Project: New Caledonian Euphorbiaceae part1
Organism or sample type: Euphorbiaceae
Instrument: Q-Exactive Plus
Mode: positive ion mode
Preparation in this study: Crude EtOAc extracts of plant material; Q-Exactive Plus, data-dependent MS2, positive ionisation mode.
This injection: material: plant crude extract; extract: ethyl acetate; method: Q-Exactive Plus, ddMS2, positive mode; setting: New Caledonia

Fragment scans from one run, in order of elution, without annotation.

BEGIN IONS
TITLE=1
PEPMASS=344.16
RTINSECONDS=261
135.0439 11
149.0595 8
195.0802 11
225.0908 11
227.1065 9
240.2320 100
241.2353 21
253.0857 8
282.0884 9
283.0949 16
END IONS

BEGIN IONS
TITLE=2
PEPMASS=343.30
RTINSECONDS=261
135.0441 18
195.0802 15
225.0908 18
227.1065 15
240.2320 100
253.0858 14
282.0884 49
283.0953 24
310.0833 37
328.0938 31
END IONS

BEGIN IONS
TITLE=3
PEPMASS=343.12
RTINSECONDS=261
135.0439 14
195.0804 11
225.0910 14
240.2319 85
282.0884 50
283.0949 19
310.0832 39
327.0860 13
328.0936 32
343.1173 100
END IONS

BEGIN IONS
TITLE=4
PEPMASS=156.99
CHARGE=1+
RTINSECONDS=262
72.9376 4
74.9380 31
78.9974 8
92.9484 10
97.0079 22
106.9921 46
115.9641 100
125.0025 71
126.9554 5
133.9745 26
END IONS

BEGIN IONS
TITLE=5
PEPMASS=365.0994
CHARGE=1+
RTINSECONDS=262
113.1106 4
126.0527 7
129.0351 5
131.0861 5
135.0797 5
307.2725 8
350.0753 100
351.0810 5
365.0978 9
END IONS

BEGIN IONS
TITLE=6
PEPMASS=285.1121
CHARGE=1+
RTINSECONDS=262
131.0491 10
181.0493 100
182.0527 5
240.2320 4
285.1118 22
END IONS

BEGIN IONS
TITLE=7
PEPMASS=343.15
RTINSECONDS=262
240.2318 72
282.0881 100
283.0937 17
297.1116 14
298.1194 15
299.0907 10
309.0747 10
310.0832 71
327.0858 26
328.0935 59
END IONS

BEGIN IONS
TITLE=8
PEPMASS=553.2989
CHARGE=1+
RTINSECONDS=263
185.0413 9
201.0368 6
275.0738 2
331.0986 11
391.2448 5
415.1946 3
455.2256 2
483.2198 12
484.2253 3
553.2980 100
END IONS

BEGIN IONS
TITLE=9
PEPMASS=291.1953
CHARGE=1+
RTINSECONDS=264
67.0548 8
81.0704 7
95.0857 5
109.1014 100
110.1045 5
127.1115 6
135.0800 5
137.0958 5
242.2476 16
243.2504 5
END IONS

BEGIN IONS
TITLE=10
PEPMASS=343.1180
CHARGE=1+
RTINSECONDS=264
240.2319 100
241.2348 7
282.0884 24
283.0949 8
297.1123 4
298.1200 6
310.0834 16
327.0843 5
328.0933 17
343.1171 43
END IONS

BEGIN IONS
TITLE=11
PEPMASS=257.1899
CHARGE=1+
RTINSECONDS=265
107.0857 12
119.0856 14
121.1012 100
135.0804 15
145.1010 14
157.1009 17
159.1168 13
173.1321 21
199.1479 40
257.1895 42
END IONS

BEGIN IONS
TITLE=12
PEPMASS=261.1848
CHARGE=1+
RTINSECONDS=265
55.0550 16
81.0704 28
105.0700 57
107.0856 25
119.0856 65
121.1012 36
145.1006 25
147.1166 100
201.1644 18
261.1852 38
END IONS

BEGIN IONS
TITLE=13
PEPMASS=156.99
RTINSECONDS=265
74.9380 29
78.9975 6
92.9484 10
97.0078 18
106.9921 39
115.9641 100
125.0025 58
126.9555 4
133.9745 23
END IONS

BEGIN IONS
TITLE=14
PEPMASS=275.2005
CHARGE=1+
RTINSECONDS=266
93.0703 38
95.0858 46
107.0856 36
121.1012 52
133.1010 51
135.0803 39
145.1010 39
157.1011 39
159.1166 54
173.1323 100
END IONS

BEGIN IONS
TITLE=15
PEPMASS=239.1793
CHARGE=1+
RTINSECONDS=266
69.0703 15
81.0703 14
119.0855 27
133.1010 20
169.1010 30
183.1165 67
197.1324 63
211.1480 13
224.1557 18
239.1790 100
END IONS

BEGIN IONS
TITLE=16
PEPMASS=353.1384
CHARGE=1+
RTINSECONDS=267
135.0439 100
151.0748 40
201.0906 50
252.0779 35
268.0724 27
282.0887 46
283.0959 37
304.1084 43
305.1165 30
320.1042 25
END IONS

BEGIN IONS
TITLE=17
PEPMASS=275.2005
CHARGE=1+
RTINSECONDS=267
95.0858 59
105.0701 66
107.0858 48
119.0855 65
131.0854 46
133.1009 100
147.1165 65
159.1167 65
173.1325 86
275.1999 96
END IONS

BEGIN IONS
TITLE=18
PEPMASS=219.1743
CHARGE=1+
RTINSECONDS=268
81.0702 1
105.0337 6
134.9557 4
150.9505 4
152.9663 2
161.1326 2
192.9615 1
203.1426 24
204.1463 3
219.1740 100
END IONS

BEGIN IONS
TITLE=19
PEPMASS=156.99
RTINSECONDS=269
74.9380 29
78.9974 5
92.9484 9
97.0079 16
106.9921 36
115.9641 100
125.0024 55
133.9745 22
END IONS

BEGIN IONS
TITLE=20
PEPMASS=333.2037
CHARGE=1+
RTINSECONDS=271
80.0237 6
231.1364 6
280.2602 5
286.8546 7
301.1775 100
302.1810 7
333.2035 23
END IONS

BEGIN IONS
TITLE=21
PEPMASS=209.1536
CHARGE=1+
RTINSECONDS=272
85.0652 39
107.0856 31
109.0650 36
109.1013 43
117.9595 36
133.1011 100
149.1322 30
151.1116 95
173.1324 36
203.9382 37
END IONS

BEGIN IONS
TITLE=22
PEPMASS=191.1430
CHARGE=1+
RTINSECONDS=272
69.0704 9
105.0701 19
107.0856 14
121.1013 11
131.0854 20
133.1010 100
135.0802 13
149.1322 30
173.1322 29
191.1428 25
END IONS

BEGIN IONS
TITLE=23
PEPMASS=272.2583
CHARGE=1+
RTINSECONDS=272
57.0705 15
58.0657 30
71.0860 10
85.1016 5
104.0707 58
135.0805 4
272.2578 100
END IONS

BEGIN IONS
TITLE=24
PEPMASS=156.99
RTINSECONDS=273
72.9377 4
74.9380 31
78.9975 7
92.9484 10
97.0079 17
106.9921 40
115.9642 100
125.0025 61
133.9745 23
END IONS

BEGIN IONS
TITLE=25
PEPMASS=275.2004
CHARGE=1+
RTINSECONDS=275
81.0703 34
91.0546 43
93.0700 26
105.0700 89
107.0856 25
119.0856 64
133.1010 100
145.1008 33
147.1166 55
275.1999 80
END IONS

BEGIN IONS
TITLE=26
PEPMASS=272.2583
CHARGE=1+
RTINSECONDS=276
57.0705 12
58.0658 25
71.0860 9
100.0759 68
104.0708 43
109.1014 3
254.2468 6
272.2581 100
END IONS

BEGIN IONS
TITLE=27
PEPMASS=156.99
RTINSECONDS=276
74.9380 31
78.9974 6
92.9484 10
97.0078 16
106.9921 36
115.9641 100
125.0024 53
133.9744 23
END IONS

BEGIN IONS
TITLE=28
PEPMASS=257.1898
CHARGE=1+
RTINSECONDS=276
121.1012 100
131.0853 22
135.0805 16
145.1009 30
157.1009 20
159.1164 19
173.1322 16
183.1167 16
199.1478 37
257.1895 45
END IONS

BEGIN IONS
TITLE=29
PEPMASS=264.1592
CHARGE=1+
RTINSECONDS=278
57.0705 15
95.0494 22
111.0441 12
123.0440 93
124.0473 4
149.0230 25
166.0496 100
167.0533 5
264.1590 15
END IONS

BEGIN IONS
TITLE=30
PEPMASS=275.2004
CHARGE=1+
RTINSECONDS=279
81.0702 42
91.0545 42
93.0702 32
95.0858 31
105.0700 77
119.0855 92
133.1011 89
147.1167 88
159.1165 39
275.2003 100
END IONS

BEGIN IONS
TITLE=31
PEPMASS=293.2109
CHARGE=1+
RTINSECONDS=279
67.0548 46
81.0703 100
93.0700 48
95.0857 47
105.0700 38
107.0857 55
109.1013 55
119.0857 52
133.1010 34
275.2003 36
END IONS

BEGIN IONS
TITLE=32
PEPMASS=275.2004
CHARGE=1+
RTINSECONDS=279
81.0703 48
91.0545 47
93.0701 51
95.0857 37
105.0700 87
119.0855 82
133.1010 100
147.1167 87
159.1166 37
275.2001 79
END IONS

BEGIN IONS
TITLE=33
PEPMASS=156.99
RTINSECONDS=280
74.9380 28
78.9975 6
92.9484 11
97.0079 16
106.9921 36
115.9641 100
125.0025 58
133.9745 24
END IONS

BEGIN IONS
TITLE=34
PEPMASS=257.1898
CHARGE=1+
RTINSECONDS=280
121.1011 45
131.0855 56
145.1010 88
157.1010 55
159.1167 78
171.1169 40
173.1320 48
185.1326 40
239.1785 39
257.1895 100
END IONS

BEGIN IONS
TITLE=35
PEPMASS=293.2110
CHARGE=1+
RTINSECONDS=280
67.0548 40
69.0704 36
81.0703 100
93.0702 38
95.0859 50
105.0701 42
109.0648 40
119.0855 43
121.1012 34
133.1012 35
END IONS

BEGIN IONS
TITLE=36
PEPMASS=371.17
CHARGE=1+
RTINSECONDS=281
79.0546 65
95.0494 23
109.0647 21
139.0752 39
147.0802 19
157.1014 19
185.0958 53
203.1066 56
219.1013 100
245.1172 18
END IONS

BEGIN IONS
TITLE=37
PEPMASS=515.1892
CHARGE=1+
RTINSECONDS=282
63.8970 100
121.1572 5
139.0754 10
281.9875 6
333.1314 13
375.1377 9
393.1534 47
417.8474 6
455.1672 13
515.1877 74
END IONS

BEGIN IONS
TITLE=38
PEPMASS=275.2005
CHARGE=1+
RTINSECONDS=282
81.0703 44
91.0545 39
93.0702 39
95.0859 36
105.0701 72
119.0856 75
133.1011 100
147.1167 69
173.1322 38
275.2000 81
END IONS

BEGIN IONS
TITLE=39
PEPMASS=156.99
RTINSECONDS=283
74.9380 29
78.9975 5
92.9484 10
97.0079 14
106.9921 34
115.9641 100
125.0025 51
133.9745 25
END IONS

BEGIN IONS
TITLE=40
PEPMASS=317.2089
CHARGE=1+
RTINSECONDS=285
60.0450 31
70.0974 2
206.9073 2
317.2083 100
END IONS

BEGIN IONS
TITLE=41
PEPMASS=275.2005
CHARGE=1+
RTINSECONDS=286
67.0549 30
81.0704 43
91.0545 37
93.0703 38
95.0860 35
105.0700 68
119.0855 75
133.1011 100
147.1170 42
275.1997 66
END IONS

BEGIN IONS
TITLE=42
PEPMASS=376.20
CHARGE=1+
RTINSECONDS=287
57.0705 23
155.0159 8
211.0785 36
212.0826 11
319.1362 17
343.1702 19
358.1954 100
359.1989 61
360.1952 10
376.2015 83
END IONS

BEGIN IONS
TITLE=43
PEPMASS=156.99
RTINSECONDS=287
74.9380 31
78.9975 6
92.9484 10
97.0078 14
106.9921 30
115.9641 100
125.0025 48
133.9745 23
END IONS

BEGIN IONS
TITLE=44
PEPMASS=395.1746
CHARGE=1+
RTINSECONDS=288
98.0966 100
182.1535 17
311.1165 59
END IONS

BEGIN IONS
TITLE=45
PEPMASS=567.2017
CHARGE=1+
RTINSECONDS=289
181.0493 76
207.0648 4
283.0961 100
284.0998 11
371.1287 6
372.1349 17
END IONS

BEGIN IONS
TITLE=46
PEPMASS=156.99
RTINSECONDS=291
74.9380 29
78.9975 5
92.9484 11
97.0078 14
106.9921 29
115.9641 100
125.0025 46
133.9745 21
END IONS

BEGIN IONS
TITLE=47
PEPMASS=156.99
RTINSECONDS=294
74.9381 29
78.9975 5
92.9485 10
97.0079 13
106.9922 28
115.9642 100
125.0026 43
133.9746 23
END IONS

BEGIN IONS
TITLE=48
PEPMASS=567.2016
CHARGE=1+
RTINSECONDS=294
181.0494 31
283.0963 100
284.1005 10
372.1348 9
END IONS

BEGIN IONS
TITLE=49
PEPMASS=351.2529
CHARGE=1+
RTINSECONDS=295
81.0704 60
93.0702 77
95.0859 47
107.0858 74
119.0856 71
121.1012 65
133.1012 76
135.1167 70
147.1167 76
259.2055 100
END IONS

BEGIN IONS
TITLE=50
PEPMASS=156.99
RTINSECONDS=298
74.9383 28
78.9977 5
92.9487 11
97.0082 14
106.9925 29
115.9645 100
125.0029 44
133.9749 23
END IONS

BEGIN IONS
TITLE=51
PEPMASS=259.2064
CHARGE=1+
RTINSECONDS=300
81.0706 34
91.0548 35
95.0862 33
105.0704 57
119.0860 65
133.1015 79
147.1171 66
159.1172 36
161.1327 38
259.2061 100
END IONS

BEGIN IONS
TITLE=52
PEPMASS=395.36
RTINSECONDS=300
98.0970 100
99.1004 5
182.1543 19
197.2017 67
198.2051 7
311.1179 61
312.1205 7
377.3538 33
378.3564 5
395.3640 24
END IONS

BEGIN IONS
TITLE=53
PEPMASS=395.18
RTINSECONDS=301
98.0971 100
182.1542 16
197.2017 50
311.1181 54
312.1212 5
377.3536 20
END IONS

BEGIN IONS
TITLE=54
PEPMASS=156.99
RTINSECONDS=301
74.9383 29
78.9977 5
92.9487 10
97.0082 13
106.9924 28
115.9645 100
125.0029 45
133.9749 24
END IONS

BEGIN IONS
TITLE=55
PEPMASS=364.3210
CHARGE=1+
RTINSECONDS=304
88.0762 8
91.0546 100
102.0914 5
242.2474 10
256.2631 52
257.2671 6
272.2581 30
364.3201 23
END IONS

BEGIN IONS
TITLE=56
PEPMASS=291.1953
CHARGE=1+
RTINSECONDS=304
67.0547 3
81.0702 9
93.0701 7
97.1013 9
105.0700 7
119.0855 7
125.0961 3
145.1009 8
147.0804 4
291.1950 100
END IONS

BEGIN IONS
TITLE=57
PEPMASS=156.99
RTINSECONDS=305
74.9380 29
92.9484 11
97.0079 10
106.9921 22
115.9641 100
125.0025 36
133.9745 24
END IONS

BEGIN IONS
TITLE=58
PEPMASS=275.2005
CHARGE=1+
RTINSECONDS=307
81.0703 47
93.0704 44
105.0700 69
107.0858 36
119.0857 55
131.0852 40
133.1010 72
145.1008 35
147.1165 79
275.2000 100
END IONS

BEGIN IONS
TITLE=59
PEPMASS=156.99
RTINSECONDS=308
74.9380 29
78.9974 5
92.9484 10
97.0078 12
106.9921 26
115.9641 100
125.0024 38
133.9745 22
END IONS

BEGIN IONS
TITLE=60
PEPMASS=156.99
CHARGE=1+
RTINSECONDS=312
74.9380 30
92.9483 10
97.0078 9
106.9921 21
115.9641 100
125.0024 31
133.9744 24
END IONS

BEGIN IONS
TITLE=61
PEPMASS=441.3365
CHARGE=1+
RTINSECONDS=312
69.0702 23
81.0703 77
83.0858 16
95.0857 95
107.0856 15
109.1014 52
123.1169 49
135.1166 21
137.1323 100
215.1425 25
END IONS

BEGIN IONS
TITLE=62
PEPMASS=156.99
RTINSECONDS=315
74.9380 31
92.9484 10
97.0079 10
106.9921 22
115.9642 100
125.0025 34
133.9745 23
END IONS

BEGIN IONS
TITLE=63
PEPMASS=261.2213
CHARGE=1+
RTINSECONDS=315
81.0703 71
93.0702 98
95.0858 65
107.0858 82
121.1012 100
135.1168 81
149.1324 64
163.1480 58
243.2103 62
261.2209 71
END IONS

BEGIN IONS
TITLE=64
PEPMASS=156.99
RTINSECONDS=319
74.9381 31
92.9485 11
97.0079 9
106.9922 19
115.9642 100
125.0026 32
133.9746 24
END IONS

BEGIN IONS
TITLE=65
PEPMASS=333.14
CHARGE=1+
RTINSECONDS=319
130.9999 30
169.0155 38
174.9900 70
177.0209 30
185.0108 41
189.0056 100
199.0263 45
201.0054 25
203.0210 29
315.1629 67
END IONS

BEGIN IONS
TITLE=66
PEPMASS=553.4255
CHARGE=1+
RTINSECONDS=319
67.0547 82
81.0703 93
93.0702 58
95.0859 100
109.1016 66
119.0857 63
133.1009 61
157.1010 74
159.1167 55
171.1164 68
END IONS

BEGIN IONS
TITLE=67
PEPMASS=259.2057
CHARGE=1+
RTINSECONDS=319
105.0701 47
119.0856 47
131.0854 43
133.1012 58
145.1011 52
147.1167 50
159.1168 100
173.1325 68
185.1324 43
259.2054 47
END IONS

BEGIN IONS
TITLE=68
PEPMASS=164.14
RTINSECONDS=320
72.9377 15
90.9481 7
95.0497 2
100.0249 3
107.0860 2
113.9639 57
131.9742 15
147.0441 3
164.1432 100
END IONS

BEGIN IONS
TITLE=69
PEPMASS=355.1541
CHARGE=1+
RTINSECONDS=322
135.0441 22
159.0440 83
175.0753 100
233.0959 22
261.0908 25
265.0858 55
291.1013 23
293.1166 19
295.0963 79
297.1120 98
END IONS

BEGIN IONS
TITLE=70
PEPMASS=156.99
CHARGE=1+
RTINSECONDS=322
74.9381 30
92.9485 11
97.0080 9
106.9923 19
115.9643 100
125.0027 30
133.9747 23
END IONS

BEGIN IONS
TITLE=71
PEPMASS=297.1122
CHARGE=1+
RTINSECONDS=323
147.0804 10
175.0753 100
176.0787 7
297.1120 63
END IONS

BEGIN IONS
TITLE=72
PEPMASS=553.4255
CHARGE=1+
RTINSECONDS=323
67.0549 78
69.0704 66
81.0704 100
95.0860 94
107.0858 58
119.0859 56
133.1013 60
145.1012 56
159.1171 65
171.1167 81
END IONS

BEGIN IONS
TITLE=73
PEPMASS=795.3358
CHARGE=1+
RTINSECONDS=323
409.1622 100
410.1632 13
END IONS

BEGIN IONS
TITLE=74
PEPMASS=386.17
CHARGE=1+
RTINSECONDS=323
63.9944 27
137.0596 31
265.0860 32
266.0937 33
278.0938 26
279.1006 25
281.0807 73
295.0962 46
296.1039 100
354.1455 48
END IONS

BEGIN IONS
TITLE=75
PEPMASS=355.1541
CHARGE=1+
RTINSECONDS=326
64.0341 19
135.0440 29
159.0439 90
175.0752 100
261.0910 23
265.0857 54
291.1014 23
295.0959 77
297.1117 95
325.1436 22
END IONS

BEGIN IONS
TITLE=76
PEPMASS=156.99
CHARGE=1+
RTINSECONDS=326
74.9380 30
92.9484 10
97.0079 8
106.9922 18
115.9642 100
125.0025 25
133.9745 22
END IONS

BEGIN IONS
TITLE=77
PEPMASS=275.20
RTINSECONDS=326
81.0703 40
91.0545 47
95.0857 36
105.0701 95
107.0857 32
119.0856 71
133.1011 100
145.1009 41
147.1167 76
275.2004 100
END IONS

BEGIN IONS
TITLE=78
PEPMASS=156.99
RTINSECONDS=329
74.9380 30
92.9484 10
97.0079 8
106.9921 16
115.9641 100
125.0025 25
133.9745 23
END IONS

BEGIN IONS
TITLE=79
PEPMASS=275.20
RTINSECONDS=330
69.0703 36
81.0703 34
91.0546 41
95.0860 32
105.0700 72
119.0858 82
133.1011 100
147.1166 60
219.1739 32
275.2004 71
END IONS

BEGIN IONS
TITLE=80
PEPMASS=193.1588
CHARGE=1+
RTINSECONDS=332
69.0704 30
107.0857 32
109.0649 57
109.1012 27
123.1169 31
133.1012 27
135.1168 62
137.0961 41
175.1479 65
193.1585 100
END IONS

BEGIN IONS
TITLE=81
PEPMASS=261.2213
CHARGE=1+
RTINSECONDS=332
81.0702 47
93.0702 48
95.0858 70
107.0857 73
121.1013 100
135.1168 72
147.1165 67
175.1481 89
203.1792 71
243.2107 71
END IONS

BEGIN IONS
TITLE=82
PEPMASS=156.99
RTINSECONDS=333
74.9380 30
92.9484 10
97.0079 7
106.9921 13
115.9642 100
125.0025 21
133.9745 23
END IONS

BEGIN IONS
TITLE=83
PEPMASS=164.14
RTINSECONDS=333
72.9376 16
90.9481 6
107.0857 3
113.9638 58
131.9742 19
147.0439 3
164.1431 100
END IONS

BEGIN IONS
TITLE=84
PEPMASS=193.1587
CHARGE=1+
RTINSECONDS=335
93.0701 28
95.0494 31
107.0856 38
109.0649 100
119.0855 33
123.1168 32
133.1010 34
135.1167 52
175.1478 65
193.1584 87
END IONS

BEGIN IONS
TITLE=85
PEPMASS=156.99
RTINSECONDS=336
74.9380 30
92.9484 10
97.0079 6
106.9921 15
115.9642 100
125.0025 23
133.9745 22
END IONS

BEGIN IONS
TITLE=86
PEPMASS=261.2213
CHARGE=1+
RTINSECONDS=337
81.0703 68
93.0702 81
95.0859 92
107.0857 100
109.1013 61
121.1012 88
135.1167 89
147.1167 59
243.2104 81
261.2206 59
END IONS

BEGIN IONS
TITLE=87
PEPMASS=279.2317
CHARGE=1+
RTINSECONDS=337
57.0705 10
67.0547 18
69.0704 36
81.0703 27
95.0858 25
107.0857 18
109.1013 18
111.1169 100
121.1011 13
149.0229 20
END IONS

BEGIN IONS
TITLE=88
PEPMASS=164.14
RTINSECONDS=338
72.9376 16
90.9480 7
113.9638 67
131.9742 19
147.0438 3
164.1431 100
END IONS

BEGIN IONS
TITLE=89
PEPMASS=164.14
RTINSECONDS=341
72.9376 15
90.9481 5
100.0245 2
107.0858 2
113.9638 55
131.9742 16
147.0441 2
164.1432 100
END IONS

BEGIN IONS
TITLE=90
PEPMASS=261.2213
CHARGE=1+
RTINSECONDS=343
81.0704 100
93.0703 100
95.0859 99
107.0858 84
121.1012 97
135.1167 100
147.1167 90
161.1324 67
203.1794 85
243.2107 99
END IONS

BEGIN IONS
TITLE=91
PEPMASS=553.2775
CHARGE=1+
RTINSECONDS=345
81.0706 18
98.9758 17
131.0012 26
146.8906 17
158.9967 71
317.1782 100
331.9660 18
480.8961 19
503.1445 17
513.9822 19
END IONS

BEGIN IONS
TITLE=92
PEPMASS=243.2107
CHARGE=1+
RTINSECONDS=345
95.0859 22
121.1011 22
131.0856 22
145.1010 25
147.1167 30
159.1168 26
161.1323 37
173.1324 31
187.1482 29
243.2105 100
END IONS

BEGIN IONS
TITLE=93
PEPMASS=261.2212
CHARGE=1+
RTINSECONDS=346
79.0547 57
81.0703 80
93.0702 100
95.0859 70
107.0858 93
121.1013 96
135.1168 83
149.1324 73
243.2106 70
261.2211 81
END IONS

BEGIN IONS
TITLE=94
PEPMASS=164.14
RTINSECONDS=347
72.9377 16
90.9480 7
113.9638 60
131.9741 16
147.0440 2
164.1432 100
END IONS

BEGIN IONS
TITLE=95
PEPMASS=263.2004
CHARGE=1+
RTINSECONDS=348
81.0705 25
93.0702 19
95.0858 100
107.0854 23
109.1012 16
121.1011 30
123.0805 91
133.1011 15
137.0961 24
187.1483 17
END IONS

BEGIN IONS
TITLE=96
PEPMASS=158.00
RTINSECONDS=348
74.9380 34
76.9334 20
97.0079 18
106.9921 41
115.9642 100
117.9595 69
125.0025 60
128.9507 17
133.9745 22
135.9699 14
END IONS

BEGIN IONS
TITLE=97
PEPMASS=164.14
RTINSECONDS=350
72.9376 17
90.9480 7
113.9638 62
131.9741 20
164.1431 100
END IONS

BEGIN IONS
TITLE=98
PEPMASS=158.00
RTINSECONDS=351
74.9380 39
76.9334 22
97.0079 18
106.9921 42
115.9642 100
117.9596 67
125.0025 61
128.9507 17
133.9745 22
135.9699 16
END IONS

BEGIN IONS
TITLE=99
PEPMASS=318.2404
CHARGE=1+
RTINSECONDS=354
60.0451 15
65.7316 4
65.7376 6
65.7408 8
69.0706 5
69.4049 3
96.7739 5
233.5444 4
318.2405 100
END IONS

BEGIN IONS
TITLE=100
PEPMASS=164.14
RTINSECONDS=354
72.9376 15
90.9480 7
95.0493 2
100.0246 3
113.9638 57
131.9741 16
164.1431 100
END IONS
